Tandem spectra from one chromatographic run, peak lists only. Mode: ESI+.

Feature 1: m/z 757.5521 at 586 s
large, over 50% at m/z 757.5529, 417.2257.
medium, 10 to 50% at m/z 755.5598, 475.2939, 261.1451, 445.2549, 418.2262, 123.0468, 401.2246, 319.1887, 131.0311, 443.2459, 754.5570, 133.0845, 472.2842, 361.2271, 403.1964, 309.2760, 471.2693, 415.2086, 487.2949, 631.4636, 699.7559, 183.1083, 303.1619, 402.2275, 199.0910.
small, up to 10% at m/z 125.1008.

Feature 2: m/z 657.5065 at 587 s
large, over 50% at m/z 317.1703.
medium, 10 to 50% at m/z 657.5020, 318.1724, 315.1561, 309.2754, 655.4837, 343.2242, 361.2341, 345.2038, 319.1874.
small, up to 10% at m/z 359.2167, 284.2670, 373.2363, 654.5350, 587.4624, 362.2368, 109.1022, 374.2412, 211.0964, 283.2625, 112.1187, 310.2804, 326.2158, 389.2633, 277.1418, 375.2598, 190.0910, 209.1105.

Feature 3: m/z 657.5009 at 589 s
large, over 50% at m/z 317.1706.
medium, 10 to 50% at m/z 657.4996, 318.1743, 361.2317.
small, up to 10% at m/z 311.2887, 319.1805, 309.2758, 587.4637, 373.2310, 362.2383, 655.5274, 655.4838, 359.2153, 315.1573, 283.2628, 374.2300, 317.2563, 654.5308.

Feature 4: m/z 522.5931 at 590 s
large, over 50% at m/z 522.5927.
medium, 10 to 50% at m/z 520.5699.
small, up to 10% at m/z 175.1290, 352.2414, 464.3042, 162.1010, 189.0846, 137.1308, 154.9703, 308.1718, 336.1489, 121.0644, 181.0471, 138.0582, 483.3856, 124.0849, 262.1451, 293.1460, 235.1380, 177.0872.

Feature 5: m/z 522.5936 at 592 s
large, over 50% at m/z 522.5919.
medium, 10 to 50% at m/z 357.2109, 323.1797, 270.3160, 209.0777.
small, up to 10% at m/z 416.3737, 393.2296, 153.1240, 123.0842, 137.0934, 181.0854, 124.0771, 165.0555, 310.1325, 163.1142, 303.9423, 102.0721, 207.1280, 183.0602, 295.1522, 455.2188, 267.1537.

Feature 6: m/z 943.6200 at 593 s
large, over 50% at m/z 943.6212, 311.2916, 941.6974.
medium, 10 to 50% at m/z 312.2923, 939.6820, 940.6823, 437.2310, 528.3885, 632.4266, 941.1329, 349.1842, 631.3957, 775.5817, 885.6470, 393.2930, 877.5877, 630.4041, 717.5247, 749.7245, 657.4899, 277.1702, 283.2607, 319.1400, 383.1776, 629.3814, 435.2629, 569.3130, 747.5111.

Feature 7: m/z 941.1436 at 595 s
large, over 50% at m/z 311.2921.
medium, 10 to 50% at m/z 283.2596, 312.2954, 938.7059, 333.2011, 285.2654, 631.4235, 143.0897, 264.1873, 937.6533, 275.1254, 937.9548, 704.4846, 277.1796, 411.3672, 885.6206.
small, up to 10% at m/z 99.0453, 304.2207, 625.4566, 725.5016, 938.1224, 938.3094, 481.2621, 938.4509, 261.0826, 119.0506, 265.1398, 289.1397.

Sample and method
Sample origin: Homo sapiens
MS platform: maXis
Clinical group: transplant recipients, chronic illness
Treatment: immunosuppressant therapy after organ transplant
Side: Right
Material: face skin swab
Extract: methanol 100%
Time: lab visit
Method: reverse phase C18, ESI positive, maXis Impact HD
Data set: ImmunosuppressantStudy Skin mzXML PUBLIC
